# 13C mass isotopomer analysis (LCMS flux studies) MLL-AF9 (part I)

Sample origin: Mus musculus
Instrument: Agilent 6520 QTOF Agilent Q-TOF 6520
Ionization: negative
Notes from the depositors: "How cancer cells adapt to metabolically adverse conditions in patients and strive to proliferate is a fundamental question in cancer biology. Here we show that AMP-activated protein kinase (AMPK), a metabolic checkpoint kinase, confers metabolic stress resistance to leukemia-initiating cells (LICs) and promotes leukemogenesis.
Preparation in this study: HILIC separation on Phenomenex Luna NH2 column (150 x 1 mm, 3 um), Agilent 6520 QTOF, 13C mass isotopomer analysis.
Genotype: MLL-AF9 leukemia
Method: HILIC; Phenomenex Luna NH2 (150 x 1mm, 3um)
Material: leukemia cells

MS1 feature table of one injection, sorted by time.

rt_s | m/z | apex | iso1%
202 | 778.526 | 1.2e3 | -
202 | 617.487 | 1.2e3 | -
202 | 809.547 | 1.2e3 | -
203 | 401.321 | 5.3e3 | -
203 | 271.100 | 2.6e3 | -
203 | 391.352 | 1.8e3 | -
203 | 407.155 | 1.7e3 | -
203 | 298.246 | 1.3e3 | -
204 | 556.278 | 3.5e3 | -
204 | 258.061 | 3.1e3 | -
204 | 782.534 | 2.9e3 | -
204 | 195.137 | 2.3e3 | -
205 | 706.504 | 1.5e3 | 59
205 | 345.258 | 1.5e3 | -
205 | 888.530 | 1.4e3 | -
205 | 800.536 | 1.4e3 | 53
205 | 688.600 | 1.2e3 | -
206 | 447.345 | 1.6e3 | -
206 | 326.035 | 1.3e3 | -
206 | 535.305 | 1.2e3 | -
207 | 730.538 | 1.8e3 | -
207 | 839.542 | 1.7e3 | -
207 | 630.558 | 1.4e3 | -
207 | 477.253 | 1.2e3 | -
208 | 242.077 | 5.0e3 | -
208 | 533.289 | 2.2e3 | -
208 | 449.219 | 1.8e3 | -
208 | 734.525 | 1.7e3 | -
208 | 195.139 | 1.7e3 | -
208 | 671.611 | 1.6e3 | -
208 | 261.057 | 1.5e3 | -
208 | 251.094 | 1.2e3 | -
209 | 759.535 | 5.1e3 | 61
209 | 447.134 | 2.4e3 | -
209 | 443.241 | 1.7e3 | -
209 | 365.249 | 1.6e3 | -
210 | 838.545 | 3.0e3 | -
210 | 413.247 | 2.1e3 | -
210 | 784.530 | 1.9e3 | -
210 | 407.160 | 1.4e3 | -
